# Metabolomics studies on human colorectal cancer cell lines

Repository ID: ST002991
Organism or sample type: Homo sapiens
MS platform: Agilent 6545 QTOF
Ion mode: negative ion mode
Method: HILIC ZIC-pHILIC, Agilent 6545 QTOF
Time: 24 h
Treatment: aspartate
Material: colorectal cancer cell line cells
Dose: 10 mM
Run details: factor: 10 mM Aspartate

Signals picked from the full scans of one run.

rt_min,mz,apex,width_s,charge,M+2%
30.31,666.829,3.8e3,9,1,-
30.31,411.090,3.7e3,7,-,-
30.31,232.943,3.7e3,6,-,-
30.31,419.080,3.6e3,71,-,-
30.31,621.825,3.4e3,8,-,-
30.31,1007.002,3.3e3,82,-,-
30.31,128.035,3.3e3,51,-,-
30.31,510.878,3.3e3,24,-,-
30.31,78.967,3.1e3,7,-,-
30.31,260.919,3.1e3,8,-,-
30.31,121.043,3.1e3,106,-,-
30.31,335.049,3.0e3,5,-,-
30.31,517.071,2.8e3,9,-,-
30.31,648.821,2.8e3,11,1,-
30.31,162.956,2.7e3,15,-,-
30.31,480.994,2.7e3,14,-,-
30.31,578.818,2.6e3,3,-,-
30.31,407.088,2.6e3,6,-,-
30.31,269.013,2.5e3,45,-,-
30.31,499.841,2.5e3,5,-,-
30.31,135.985,2.5e3,51,-,-
30.31,293.198,2.4e3,16,-,-
30.31,854.168,2.4e3,9,-,-
30.31,836.157,2.4e3,22,-,-
30.31,834.167,2.3e3,11,-,-
30.31,77.981,2.3e3,7,-,-
30.31,808.139,2.3e3,7,2,-
30.31,381.067,2.2e3,4,-,-
30.31,178.910,2.2e3,7,-,-
30.31,726.798,2.2e3,3,-,-
30.31,599.153,2.2e3,7,-,-
30.31,563.860,2.1e3,7,-,-
30.32,283.264,1.0e4,92,-,-
30.32,562.871,7.5e3,77,-,-
30.32,379.908,6.6e3,9,-,-
30.32,396.888,6.0e3,5,-,-
30.32,121.029,5.4e3,19,-,-
30.32,342.025,4.7e3,94,-,-
30.32,257.925,4.2e3,19,-,-
30.32,132.938,3.8e3,20,-,-
30.32,251.050,3.8e3,23,-,-
30.32,561.864,3.7e3,9,-,-
30.32,183.012,3.4e3,14,-,-
30.32,544.873,3.3e3,5,-,-
30.32,326.051,3.2e3,50,-,-
30.32,617.166,3.0e3,31,-,-
30.32,665.831,3.0e3,14,-,-
30.32,343.055,2.5e3,11,-,-
30.32,599.098,2.4e3,21,2,-
30.32,647.822,2.4e3,6,-,-
30.32,376.031,2.3e3,15,-,-
30.32,254.041,2.3e3,7,-,-
30.32,725.607,2.2e3,6,-,-
30.32,483.907,2.2e3,5,-,-
30.32,372.099,2.2e3,49,-,-
30.32,197.958,2.2e3,18,-,-
30.34,339.903,1.1e4,80,-,-
30.34,164.051,7.4e3,105,-,-
30.34,326.031,5.5e3,89,-,-
30.34,373.083,5.4e3,102,-,-
30.34,483.883,4.5e3,14,-,-
30.34,77.970,3.0e3,11,-,-
30.34,233.039,3.0e3,70,-,-
30.34,373.105,2.9e3,69,-,-
30.34,166.070,2.8e3,64,-,-
30.34,291.181,2.6e3,6,-,-
30.34,257.944,2.5e3,12,-,-
30.34,630.015,2.4e3,12,-,-
30.34,507.564,2.4e3,9,2,-
30.34,1171.978,2.3e3,134,-,-
30.35,1047.907,7.6e3,20,1,-
30.35,190.031,7.5e3,127,-,-
30.35,835.155,5.1e3,18,-,-
30.35,485.880,3.2e3,13,-,-
30.35,66.010,2.7e3,24,-,-
30.35,94.005,2.4e3,27,-,-
30.35,635.075,2.3e3,33,-,-
30.36,726.107,4.0e3,14,-,-
30.36,587.857,3.0e3,28,-,-
30.36,347.126,2.8e3,16,-,-
30.36,254.001,2.7e3,17,-,-
30.36,362.895,2.6e3,20,-,-
30.36,606.858,2.5e3,21,-,-
30.37,146.040,5.5e3,128,-,-
30.37,451.102,2.7e3,19,-,-
30.38,146.025,1.2e4,125,-,-
30.38,284.268,2.4e3,42,-,-
30.39,268.029,3.5e3,116,-,-
30.39,147.009,2.2e3,4,-,-
30.40,594.989,2.7e3,7,-,-
30.41,256.236,2.3e3,50,-,-
30.43,255.252,5.8e3,74,-,-
30.44,247.451,5.4e3,9,-,-
30.44,717.598,2.3e3,7,-,-
30.45,283.283,5.3e3,91,-,-
30.47,250.976,3.4e3,31,-,-
30.47,424.912,2.4e3,24,-,-
30.49,828.991,3.2e3,126,-,-
30.49,379.926,2.7e3,9,-,-
30.49,381.000,2.2e3,9,-,-
30.53,560.902,4.0e3,7,-,-
30.53,326.052,2.9e3,38,-,-
30.54,379.932,2.1e3,14,-,-
30.55,433.093,2.4e3,15,-,-
30.56,981.013,3.9e3,45,-,-
30.57,938.006,3.4e3,103,-,-
30.57,262.989,2.9e3,29,-,-
30.57,346.936,2.6e3,37,-,-
30.58,544.993,3.5e3,14,-,-
30.60,342.029,3.5e3,18,-,-
30.60,265.148,2.5e3,14,-,-
30.61,418.100,6.2e3,14,-,-
30.63,985.003,5.2e3,128,-,-
30.66,471.967,4.7e3,9,-,-
30.66,164.003,3.2e3,38,-,-
30.69,120.042,1.0e4,136,-,-
30.69,247.455,4.5e3,5,-,-
30.70,239.159,2.2e3,43,-,-
30.71,164.984,1.1e4,36,-,-
30.71,325.205,5.2e3,27,-,-
30.71,469.945,3.8e3,61,-,-
30.71,245.918,2.7e3,83,-,-
30.72,164.999,5.3e3,12,-,-
30.72,247.460,4.2e3,3,-,-
30.76,603.961,6.6e3,100,-,-
30.78,494.995,3.9e3,4,-,-
30.78,807.991,3.4e3,122,-,-
30.78,87.007,3.3e3,29,-,-
30.78,258.941,2.4e3,21,-,-
30.80,560.901,4.5e3,20,-,-
30.80,247.454,4.3e3,5,-,-
30.80,224.021,2.3e3,67,-,-
30.80,254.016,2.2e3,14,-,-
30.81,644.988,2.3e3,6,-,-
30.81,635.082,2.2e3,24,-,-
30.84,616.066,4.1e3,55,-,-
30.84,238.127,2.3e3,15,-,-
30.84,380.999,2.2e3,12,-,-
30.89,603.988,3.2e3,5,-,-
30.89,451.103,2.3e3,15,-,-
30.90,247.463,4.2e3,5,-,-
30.90,265.148,2.6e3,14,-,-
30.90,379.933,2.3e3,20,-,-
30.90,800.138,2.3e3,44,-,-
30.91,436.112,5.6e3,16,-,-
30.91,329.115,2.6e3,10,-,-
30.91,141.924,2.3e3,39,-,-
30.92,128.022,2.9e3,16,-,-
30.92,608.104,2.4e3,7,-,-
30.93,694.958,4.6e3,132,-,-
30.94,644.989,2.4e3,7,-,-
30.96,120.053,6.2e3,5,-,-
30.96,250.978,3.1e3,14,-,-
30.96,115.934,2.3e3,21,-,-
30.98,471.967,4.3e3,6,-,-
30.98,799.136,4.2e3,47,-,-
30.98,433.068,4.1e3,64,-,-
30.98,395.000,4.0e3,3,-,-
30.98,581.960,2.3e3,66,-,-
30.99,416.113,4.3e3,30,-,-
30.99,345.001,2.7e3,5,-,-
30.99,508.063,2.3e3,13,-,-
31.00,794.951,4.9e3,87,-,-
31.00,599.099,2.7e3,28,-,-
31.00,268.029,2.3e3,7,-,-
31.00,233.040,2.1e3,32,-,-
31.01,138.020,2.6e3,18,-,-
32.03,234.022,8.2e3,5,-,-
32.04,190.014,9.1e3,5,-,-
32.04,1169.974,5.1e3,7,-,-
